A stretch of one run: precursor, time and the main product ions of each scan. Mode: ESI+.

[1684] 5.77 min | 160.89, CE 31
# ≤ 10 %
128.36 / 143.15 / 142.09
# > 40 %
129.01

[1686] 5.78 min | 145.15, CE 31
# ≤ 10 %
86.18 / 103.09 / 126.46
# > 40 %
85.12 / 127.09

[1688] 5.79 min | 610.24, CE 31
# ≤ 10 %
281.06 / 593.35 / 356.10 / 370.96 / 577.13 / 221.09 / 560.41 / 559.50
# 10–40 %
267.10
# > 40 %
591.22 / 355.03 / 592.25

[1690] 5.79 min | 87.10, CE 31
# ≤ 10 %
57.16
# > 40 %
55.09 / 69.06

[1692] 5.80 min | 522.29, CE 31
# ≤ 10 %
288.35 / 490.38 / 461.17
# 10–40 %
504.44 / 360.84 / 216.58 / 489.38 / 433.02 / 503.29
# > 40 %
505.06 / 289.04

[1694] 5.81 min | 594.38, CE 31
# ≤ 10 %
216.62 / 505.28 / 543.52 / 288.30 / 447.39 / 337.10 / 310.44 / 461.35 / 574.85 / 552.25 / 529.47
# 10–40 %
289.01 / 576.52 / 535.25 / 575.52 / 432.75 / 560.85 / 309.43 / 562.50 / 360.88
# > 40 %
561.45 / 577.17

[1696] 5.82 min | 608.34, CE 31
# ≤ 10 %
589.39 / 575.50
# 10–40 %
590.65 / 559.40
# > 40 %
591.26

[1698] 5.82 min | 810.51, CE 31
# ≤ 10 %
360.29 / 751.59 / 551.38 / 503.31 / 648.44 / 720.12 / 791.56 / 750.45 / 553.21
# 10–40 %
361.00 / 505.09 / 504.41 / 577.07 / 649.10 / 576.39 / 432.04 / 721.05 / 749.48 / 552.36
# > 40 %
288.89 / 793.07 / 432.95

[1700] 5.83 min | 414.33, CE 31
# 10–40 %
369.24 / 383.25 / 382.25 / 180.84 / 260.78 / 216.98 / 296.38 / 224.30 / 189.11 / 339.07 / 261.49 / 353.02 / 327.19 / 389.14 / 370.58
# > 40 %
301.23 / 371.42 / 295.33 / 396.59 / 397.23 / 381.26 / 225.20

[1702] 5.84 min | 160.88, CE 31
# ≤ 10 %
143.04 / 128.18 / 142.10 / 117.11
# > 40 %
129.00

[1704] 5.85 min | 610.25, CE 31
# ≤ 10 %
590.69 / 355.01 / 560.38
# 10–40 %
593.27 / 327.26
# > 40 %
592.29 / 591.44

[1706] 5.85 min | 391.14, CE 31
# ≤ 10 %
376.72 / 327.64 / 223.26 / 391.46 / 347.47 / 337.32 / 311.43 / 374.27 / 316.23 / 307.62 / 355.38 / 331.20
# 10–40 %
167.14 / 278.96 / 359.45 / 345.27 / 372.50 / 373.28 / 278.32 / 260.67 / 358.72
# > 40 %
149.03

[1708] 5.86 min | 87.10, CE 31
# 10–40 %
57.19
# > 40 %
55.15 / 69.07

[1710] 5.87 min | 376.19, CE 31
# > 40 %
359.04

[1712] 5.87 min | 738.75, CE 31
# 10–40 %
345.27 / 720.49 / 432.95 / 693.43 / 347.23 / 707.43 / 691.47 / 360.80 / 576.62 / 706.41 / 625.08 / 695.47 / 676.68 / 692.55 / 432.00 / 705.41 / 473.17 / 694.54 / 736.98
# > 40 %
721.18 / 288.85 / 719.46

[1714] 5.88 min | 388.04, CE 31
# 10–40 %
341.18 / 356.93 / 345.51 / 356.01 / 360.04 / 344.59 / 296.44 / 343.33 / 303.40 / 327.99 / 329.34 / 361.13 / 373.09 / 376.93 / 325.10 / 375.07
# > 40 %
371.18 / 359.02 / 355.08 / 370.41 / 327.06 / 369.23

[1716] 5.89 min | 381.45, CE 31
# ≤ 10 %
331.29 / 293.42 / 339.01 / 309.05 / 360.31 / 366.05 / 337.43 / 277.24
# 10–40 %
227.94 / 305.27 / 348.00 / 353.06 / 164.25 / 179.24 / 356.44 / 291.22 / 336.78
# > 40 %
349.12 / 350.17 / 362.89 / 373.35 / 321.14

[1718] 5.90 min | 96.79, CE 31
# > 40 %
54.93 / 79.11

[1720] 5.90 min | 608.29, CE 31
# ≤ 10 %
588.62 / 558.60 / 549.20 / 574.75
# 10–40 %
590.48 / 589.58 / 559.47
# > 40 %
591.21

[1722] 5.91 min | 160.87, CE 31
# ≤ 10 %
143.06 / 128.14
# > 40 %
129.03

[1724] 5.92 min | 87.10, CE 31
# ≤ 10 %
57.13
# > 40 %
55.07 / 69.10

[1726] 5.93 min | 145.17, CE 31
# ≤ 10 %
86.08 / 103.08
# > 40 %
85.11 / 127.04

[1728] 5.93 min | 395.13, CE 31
# 10–40 %
264.85
# > 40 %
153.15

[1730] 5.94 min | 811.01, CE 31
# > 40 %
417.30

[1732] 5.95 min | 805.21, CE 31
# 10–40 %
665.20 / 805.40 / 731.53 / 773.30 / 388.28 / 760.94 / 668.94 / 771.19 / 760.27 / 524.55 / 366.17 / 744.98
# > 40 %
787.32 / 786.57 / 772.36 / 762.45 / 803.51 / 606.94 / 675.04 / 794.79 / 608.21 / 785.65

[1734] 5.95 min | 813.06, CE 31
# 10–40 %
418.29
# > 40 %
417.30

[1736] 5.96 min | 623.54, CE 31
# ≤ 10 %
314.10 / 587.23 / 370.85 / 475.20
# 10–40 %
370.10
# > 40 %
426.28

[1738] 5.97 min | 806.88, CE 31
# 10–40 %
806.65 / 651.37 / 265.37 / 652.47 / 777.62 / 608.48 / 661.34 / 697.35 / 682.97 / 262.49 / 643.26 / 732.48 / 579.37 / 654.62 / 760.73
# > 40 %
788.36 / 264.29 / 626.65 / 609.40 / 773.50 / 789.59 / 644.95

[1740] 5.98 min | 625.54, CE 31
# ≤ 10 %
372.23 / 314.28 / 315.26 / 316.28
# 10–40 %
371.30 / 370.40
# > 40 %
427.34 / 426.56 / 428.29

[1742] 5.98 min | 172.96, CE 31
# > 40 %
141.08

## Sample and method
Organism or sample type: Rattus norvegicus
Mass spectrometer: Thermo Q Exactive Orbitrap
Run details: method: positive mode, reversed phase C18-PFP; material: brain tissue; chromatography: Reversed phase; ACE Excel 2 C18-PFP (100 x 2.1mm, 2um)
Study: Cocaine administration and withdrawal
